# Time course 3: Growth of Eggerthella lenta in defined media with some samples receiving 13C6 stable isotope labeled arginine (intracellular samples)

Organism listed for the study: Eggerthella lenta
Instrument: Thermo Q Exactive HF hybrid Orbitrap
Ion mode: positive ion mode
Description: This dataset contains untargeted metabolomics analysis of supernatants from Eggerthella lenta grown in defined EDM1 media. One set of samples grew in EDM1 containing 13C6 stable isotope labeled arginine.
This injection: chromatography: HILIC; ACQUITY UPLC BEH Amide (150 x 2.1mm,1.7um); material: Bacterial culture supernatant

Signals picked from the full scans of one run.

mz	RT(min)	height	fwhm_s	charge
77.037	1.12	2.0e5	7	-
356.044	1.12	1.8e5	7	-
144.957	1.12	1.8e5	8	-
110.522	1.12	1.7e5	4	-
494.812	1.12	1.6e5	2	-
116.144	1.12	1.6e5	4	-
218.212	1.12	1.5e5	4	-
318.908	1.12	1.5e5	5	-
120.104	1.12	1.4e5	5	-
114.935	1.12	1.1e5	5	-
196.188	1.12	1.0e5	11	-
96.044	1.12	1.0e5	31	-
157.170	1.12	1.0e5	5	-
474.847	1.12	9.1e4	12	-
103.123	1.12	8.6e4	5	-
170.027	1.13	3.1e5	5	-
141.967	1.13	3.1e5	8	-
196.159	1.13	2.5e5	64	-
318.877	1.13	1.8e5	2	-
144.066	1.13	1.3e5	8	-
220.133	1.13	1.0e5	3	-
104.071	1.13	9.0e4	6	-
107.070	1.14	2.4e5	11	-
86.060	1.14	2.2e5	11	-
195.123	1.14	1.2e5	7	-
136.076	1.14	1.1e5	5	-
98.060	1.14	9.9e4	13	-
228.105	1.14	9.7e4	10	-
200.075	1.14	8.5e4	11	-
196.119	1.14	7.9e4	23	-
192.138	1.14	2.9e5	20	-
166.098	1.14	2.7e5	3	-
125.071	1.14	2.5e5	6	-
95.049	1.14	2.5e5	10	-
143.082	1.14	1.7e5	9	-
187.985	1.14	1.3e5	7	-
89.107	1.14	1.1e5	15	-
128.107	1.14	9.3e4	7	-
76.039	1.14	7.2e4	4	-
148.133	1.15	2.8e5	5	-
144.975	1.15	1.7e5	2	-
127.980	1.15	1.4e5	7	-
136.062	1.15	1.2e5	12	-
172.153	1.15	9.9e4	14	-
150.058	1.15	6.9e4	3	-
119.072	1.16	6.2e4	29	-
136.022	1.16	5.5e4	16	-
233.122	1.17	9.2e4	4	-
97.972	1.17	8.6e4	7	-
196.180	1.18	2.1e5	10	-
215.105	1.18	1.9e5	7	-
214.121	1.18	1.7e5	6	-
537.727	1.18	1.1e5	8	-
133.927	1.18	9.9e4	8	-
146.987	1.18	9.7e4	7	-
214.151	1.20	2.9e5	8	-
131.930	1.20	2.9e5	10	-
108.081	1.20	2.2e5	3	-
141.991	1.20	1.1e5	4	-
146.973	1.20	8.9e4	4	-
419.316	1.20	8.0e4	4	-
293.883	1.20	8.0e4	6	-
466.724	1.20	7.8e4	5	-
380.814	1.20	6.9e4	4	-
290.913	1.20	6.3e4	7	-
610.653	1.20	6.1e4	5	-
223.054	1.20	6.0e4	11	-
144.976	1.21	2.3e5	8	-
378.813	1.21	2.2e5	6	-
404.816	1.21	1.3e5	7	-
182.939	1.21	1.3e5	26	-
111.985	1.21	1.2e5	12	-
197.980	1.21	1.2e5	8	-
582.658	1.21	1.1e5	5	-
302.916	1.21	1.1e5	9	-
147.978	1.21	1.1e5	12	-
235.914	1.21	9.5e4	5	-
183.033	1.21	8.4e4	3	-
320.884	1.21	8.1e4	8	-
419.840	1.21	7.9e4	4	-
141.484	1.21	7.9e4	5	-
144.950	1.21	7.6e4	14	-
144.993	1.21	7.5e4	18	-
376.818	1.21	6.1e4	6	-
142.435	1.21	5.5e4	7	-
183.683	1.21	4.5e4	4	-
99.014	1.21	1.9e5	3	-
183.001	1.21	1.4e5	8	-
176.960	1.21	8.2e4	7	-
579.750	1.21	7.7e4	7	-
409.821	1.21	7.6e4	9	-
284.897	1.21	6.8e4	5	-
99.092	1.21	6.3e4	11	-
366.799	1.22	2.5e5	7	-
336.803	1.22	1.8e5	7	-
226.012	1.22	1.7e5	7	-
277.860	1.22	1.2e5	9	-
211.200	1.22	1.1e5	46	-
403.829	1.22	8.3e4	6	-
196.048	1.22	8.2e4	4	-
241.228	1.22	7.9e4	7	-
265.887	1.22	7.1e4	11	-
298.893	1.22	6.5e4	11	-
365.800	1.22	6.4e4	9	-
267.885	1.22	6.2e4	8	-
97.514	1.23	2.4e5	4	-
137.988	1.23	2.1e5	16	-
174.953	1.23	2.1e5	11	-
651.680	1.23	1.7e5	7	-
87.004	1.23	1.5e5	5	-
363.790	1.23	1.4e5	5	-
141.947	1.23	1.4e5	12	-
201.976	1.23	1.3e5	8	-
276.897	1.23	1.3e5	8	-
287.908	1.23	1.1e5	5	-
177.980	1.23	1.1e5	7	-
368.794	1.23	1.1e5	7	-
462.728	1.23	1.1e5	5	-
117.960	1.23	1.0e5	5	-
337.121	1.23	1.0e5	6	-
245.866	1.23	9.8e4	7	-
228.008	1.23	9.6e4	9	-
122.964	1.23	8.7e4	5	-
390.838	1.23	8.6e4	7	-
199.001	1.23	7.9e4	7	-
82.228	1.23	7.8e4	13	-
297.917	1.23	7.6e4	5	-
90.507	1.23	7.4e4	5	-
542.700	1.23	7.3e4	4	-
232.113	1.23	6.8e4	17	-
153.983	1.23	6.7e4	6	-
114.935	1.23	5.9e4	10	-
82.229	1.23	5.8e4	8	-
158.998	1.23	5.7e4	7	-
292.886	1.23	4.9e4	4	-
99.014	1.24	3.0e5	3	-
125.972	1.24	3.0e5	14	-
129.959	1.24	3.0e5	17	-
357.824	1.24	2.9e5	7	-
163.991	1.24	2.4e5	5	-
74.094	1.24	2.4e5	11	-
316.797	1.24	2.2e5	5	-
318.887	1.24	2.1e5	9	-
197.001	1.24	1.8e5	6	-
115.964	1.24	1.7e5	9	-
98.014	1.24	1.5e5	3	-
233.915	1.24	1.3e5	7	-
154.967	1.24	1.3e5	38	-
115.979	1.24	1.3e5	7	-
110.522	1.24	1.3e5	5	-
262.878	1.24	1.2e5	5	-
109.023	1.24	1.0e5	4	-
146.974	1.24	9.9e4	4	-
290.887	1.24	9.9e4	4	-
259.894	1.24	9.6e4	5	-
93.074	1.24	7.7e4	20	-
128.963	1.24	6.8e4	7	-
167.090	1.24	6.5e4	5	-
301.913	1.24	6.4e4	4	-
507.749	1.24	5.7e4	5	-
109.522	1.24	5.1e4	3	-
437.797	1.25	1.8e5	7	-
169.977	1.25	1.7e5	11	-
400.846	1.25	1.5e5	6	-
363.801	1.25	8.4e4	6	-
154.159	1.25	7.9e4	9	-
300.921	1.25	7.8e4	4	-
503.754	1.25	7.3e4	4	-
247.217	1.25	7.0e4	17	-
463.726	1.25	6.6e4	4	-
112.076	1.25	6.4e4	13	-
218.154	1.27	7.6e4	7	-
211.180	1.27	6.8e4	4	-
217.098	1.28	6.3e4	37	-
213.974	1.28	6.2e4	7	-
198.177	1.29	2.7e5	3	-
214.057	1.29	1.1e5	4	-
196.155	1.29	8.7e4	9	-
143.126	1.29	6.0e4	30	-
182.022	1.30	4.6e4	4	-
148.098	1.30	3.6e4	5	-
214.144	1.31	2.4e5	8	-
214.125	1.31	5.9e4	5	-
144.976	1.32	1.9e5	23	-
215.105	1.32	1.1e5	7	-
233.122	1.32	7.9e4	9	-
190.123	1.32	7.0e4	8	-
215.035	1.32	5.4e4	6	-
266.259	1.32	5.2e4	5	-
198.177	1.33	2.4e5	3	-
73.065	1.33	4.9e4	8	-
112.112	1.33	3.9e4	3	-
128.963	1.33	3.6e4	6	-
339.137	1.34	1.0e5	4	-
140.967	1.34	9.5e4	14	-
208.170	1.34	7.0e4	13	-
117.960	1.34	5.8e4	20	-
142.987	1.34	3.7e4	6	-
80.050	1.34	3.4e4	4	-
99.014	1.35	7.8e4	7	-
